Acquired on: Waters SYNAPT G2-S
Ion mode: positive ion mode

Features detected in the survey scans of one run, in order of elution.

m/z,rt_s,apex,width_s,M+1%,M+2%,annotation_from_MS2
385.145,240,1.1e4,17,-,-,
399.160,243,3.7e3,16,-,-,
330.100,248,2.2e6,13,-,-,C17H17ClN3O2+
332.097,248,6.5e5,13,-,-,
209.047,248,2.3e5,13,-,-,
161.060,248,2.4e4,29,-,-,
328.210,248,1.1e4,21,-,-,
265.104,248,1.0e4,29,12,-,
133.065,248,8.2e3,21,-,-,
333.130,248,7.8e3,38,-,-,
397.145,248,2.3e3,37,-,-,
409.146,252,5.0e3,17,-,-,
369.151,256,6.3e5,13,15,-,C16H26NaO8+
311.148,256,3.7e4,13,19,-,
721.823,256,2.1e4,12,-,-,
391.133,256,1.8e4,13,-,-,
385.120,256,1.6e4,22,-,-,
721.322,256,1.5e4,17,54,-,
722.074,256,1.4e4,12,-,-,
193.120,256,1.3e4,17,-,-,
107.085,256,8.6e3,13,-,-,
718.383,256,8.1e3,12,-,-,
247.132,256,6.3e3,13,-,-,
172.976,256,3.7e3,17,-,-,
413.140,256,2.4e3,34,-,-,
688.884,256,2.2e3,25,-,-,
271.165,260,2.2e5,17,-,-,C13H23N2O4+
130.065,260,8.1e4,25,-,-,C9H8N+
130.050,260,4.4e4,17,-,-,
125.096,260,2.3e4,17,-,-,
147.077,260,2.1e4,17,-,-,
135.117,260,1.2e4,17,-,-,
295.152,260,9.6e3,17,-,-,
315.128,260,8.1e3,17,-,-,
253.154,260,6.8e3,20,-,-,
275.126,260,6.1e3,29,-,-,
385.145,260,6.0e3,17,-,-,
209.116,260,3.3e3,20,-,-,
435.124,260,3.3e3,21,-,-,
445.146,260,2.5e3,25,-,-,
231.137,260,2.5e3,25,-,-,
229.122,260,2.3e3,34,-,-,
429.171,265,3.8e4,20,-,-,C18H30NaO10+
286.200,265,1.3e4,12,-,-,
330.226,265,1.3e4,24,-,-,
409.182,265,1.0e4,16,-,-,
449.140,265,9.6e3,25,-,-,
469.203,265,4.9e3,12,-,-,
221.077,265,4.4e3,20,-,-,
233.152,265,3.9e3,20,-,-,
387.161,265,2.9e3,20,-,-,
149.132,265,2.6e3,20,-,-,
223.073,268,3.8e3,17,-,-,
301.161,268,3.0e3,24,-,-,
734.695,268,2.7e3,20,140,-,
445.136,268,2.5e3,12,-,-,
163.076,268,2.3e3,17,-,-,
193.062,272,1.9e4,12,-,-,
328.211,272,1.0e4,16,-,-,
147.117,272,9.2e3,20,-,-,
211.132,272,5.4e3,16,-,-,
175.111,272,5.2e3,20,-,-,
165.127,272,5.1e3,17,-,-,
564.304,272,4.8e3,34,-,-,
119.086,272,3.5e3,16,-,-,
157.101,272,2.8e3,16,-,-,
457.203,277,6.5e3,29,-,-,
330.227,280,4.3e5,12,-,-,
285.184,280,2.9e4,20,-,-,C19H25O2+
293.136,280,1.0e4,12,-,-,
253.141,280,8.2e3,29,-,-,
303.194,280,4.4e3,12,-,-,
291.120,280,4.2e3,29,-,-,
235.131,280,3.7e3,20,-,-,
411.161,285,1.1e4,17,21,-,
409.182,285,8.7e3,17,-,-,
233.152,285,4.2e3,17,-,-,
567.276,285,2.6e3,25,-,-,
545.283,285,2.0e3,29,-,-,
413.140,289,3.8e3,13,-,-,
385.146,294,6.7e3,20,16,-,
137.988,294,3.7e3,183,-,-,
203.139,294,2.0e3,15,-,-,
286.201,297,1.1e6,12,15,-,C15H28NO4+
303.086,297,9.8e3,25,17,-,
249.109,297,7.9e3,17,-,-,
501.098,297,3.6e3,29,-,-,
267.120,301,8.5e4,15,12,-,
449.177,301,4.4e4,12,-,-,
227.128,301,3.7e4,17,-,-,
487.260,301,1.5e4,15,-,-,
151.076,301,9.0e3,15,-,-,
209.117,301,7.5e3,15,-,-,
289.102,301,4.1e3,20,-,-,
191.107,301,3.2e3,20,-,-,
149.096,301,2.0e3,15,-,-,
467.188,301,1.9e3,33,-,-,
195.912,306,3.8e3,86,-,-,
190.933,306,3.5e3,91,-,-,
330.227,309,1.7e5,13,-,-,
253.142,309,3.5e3,17,-,-,
268.910,309,2.6e3,91,-,-,
363.104,314,4.0e4,21,-,-,
199.021,314,5.5e3,17,-,-,
407.129,314,2.9e3,29,-,-,
463.156,322,3.9e5,15,-,-,C21H28NaO10+
151.075,322,8.2e4,15,-,-,
247.132,322,2.8e4,24,-,-,
229.122,322,7.1e3,15,-,-,
425.141,322,3.6e3,15,-,-,
113.964,326,3.5e3,190,-,-,
223.095,326,3.2e3,55,-,-,
140.068,329,1.8e3,153,-,-,
286.200,334,4.3e4,26,-,-,
741.394,334,1.4e4,22,-,-,
689.105,334,4.0e3,33,-,-,
689.305,334,3.7e3,47,-,-,
689.506,334,3.2e3,47,-,-,
137.096,334,2.7e3,12,-,-,
689.706,334,2.3e3,17,-,-,
328.211,338,4.5e4,13,-,-,
843.621,338,4.8e3,26,53,-,
675.100,338,4.1e3,21,-,-,
843.373,338,4.1e3,22,110,-,
674.693,338,3.8e3,13,-,-,
698.102,338,3.4e3,26,-,-,
674.897,338,2.7e3,17,-,-,
675.300,338,2.6e3,17,-,-,
843.122,338,2.6e3,26,-,-,
589.308,343,8.7e3,22,53,-,
822.407,346,3.9e3,29,-,-,
708.364,351,1.5e4,26,-,-,
611.320,351,8.7e3,21,-,-,
772.405,351,5.8e3,17,-,-,
848.413,351,5.3e3,21,-,-,
753.388,351,3.3e3,21,-,-,
298.200,351,3.1e3,38,-,-,
229.155,351,3.0e3,80,-,-,
132.102,351,2.3e3,42,-,-,
215.140,351,2.1e3,43,-,-,
330.227,355,3.0e5,12,34,6,
565.259,355,1.0e5,17,-,-,
288.216,355,6.6e4,7,-,-,
295.205,355,3.8e4,26,-,-,
489.246,355,2.0e4,38,-,-,
632.343,355,8.1e3,30,-,-,
229.143,355,4.7e3,30,-,-,
666.337,355,3.2e3,16,-,-,
828.407,355,2.7e3,30,-,-,
610.320,355,2.0e3,38,-,-,
761.901,359,7.0e4,30,-,-,
463.155,359,5.3e4,12,-,-,
828.449,359,1.9e4,21,-,-,
787.418,359,6.6e3,16,-,-,
166.086,359,5.7e3,16,-,-,
768.390,359,4.5e3,30,-,-,
715.363,359,4.3e3,26,-,-,
675.368,359,4.2e3,35,-,-,
838.434,359,4.1e3,30,-,-,
846.433,359,3.9e3,33,-,-,
369.150,359,3.0e3,30,-,-,
120.081,359,2.8e3,68,-,-,
249.111,364,5.9e3,35,-,-,
721.385,364,4.0e3,30,-,-,
427.155,364,3.9e3,17,-,-,
310.200,367,1.5e6,17,18,-,
300.216,367,1.3e5,25,24,-,C16H30NO4+
251.127,367,4.5e4,17,14,-,
455.187,367,2.1e4,17,-,-,
247.093,367,9.0e3,25,-,-,
413.176,367,8.1e3,43,27,-,
121.101,367,6.8e3,21,-,-,
131.086,367,6.2e3,26,-,-,
149.096,367,6.1e3,26,-,-,
455.223,367,4.0e3,30,-,-,
105.070,367,3.1e3,63,-,-,
149.132,367,2.6e3,59,-,-,
147.080,367,2.6e3,42,-,-,
165.070,367,2.1e3,72,-,-,
291.119,372,9.9e3,21,-,-,
435.161,372,2.3e3,26,-,-,
844.446,372,2.3e3,38,-,-,
219.137,372,2.1e3,64,-,-,
167.106,372,2.1e3,17,-,-,
457.202,376,2.4e4,14,-,-,
411.160,376,1.9e4,17,18,-,
349.236,376,1.7e4,42,-,-,
746.392,376,1.5e4,33,-,-,
297.167,376,1.1e4,17,-,-,
490.261,376,8.2e3,16,-,-,
235.130,376,7.3e3,21,-,-,
409.145,376,5.5e3,26,-,-,
223.168,376,4.8e3,12,-,-,
205.158,376,4.4e3,12,-,-,
133.101,376,3.7e3,54,-,-,
159.117,376,3.3e3,76,-,-,
195.137,376,2.5e3,51,-,-,
358.258,381,3.4e4,16,-,-,
288.159,381,2.4e4,30,-,-,
271.205,381,1.9e4,16,-,-,
